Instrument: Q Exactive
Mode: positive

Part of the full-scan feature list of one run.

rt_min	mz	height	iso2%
1.49	748.525	2.0e5	-
1.49	441.788	2.0e5	-
1.49	449.337	1.9e5	-
1.49	89.840	1.7e5	-
1.49	628.194	1.7e5	-
1.49	87.509	1.6e5	-
1.49	610.184	1.6e5	-
1.49	294.861	1.3e5	-
1.49	749.584	1.3e5	-
1.49	888.646	1.3e5	-
1.49	728.556	1.1e5	-
1.49	637.305	1.1e5	-
1.49	850.667	1.0e5	-
1.49	774.541	9.6e4	-
1.49	927.426	8.6e4	-
1.49	85.170	7.9e4	-
1.49	738.506	7.7e4	-
1.49	93.180	7.3e4	-
1.49	863.562	7.0e4	-
1.51	822.599	4.4e5	-
1.51	780.588	4.2e5	-
1.51	720.551	3.9e5	-
1.51	351.243	3.7e5	-
1.51	824.649	3.6e5	-
1.51	92.508	2.7e5	-
1.51	88.288	2.6e5	-
1.51	444.379	2.4e5	-
1.51	820.583	2.4e5	-
1.51	866.660	2.2e5	-
1.51	92.956	2.1e5	-
1.51	92.732	2.1e5	-
1.51	90.290	2.1e5	-
1.51	89.618	2.0e5	-
1.51	730.573	2.0e5	-
1.51	84.507	1.9e5	-
1.51	209.154	1.9e5	-
1.51	878.568	1.8e5	-
1.51	85.394	1.8e5	-
1.51	554.176	1.8e5	-
1.51	88.624	1.7e5	-
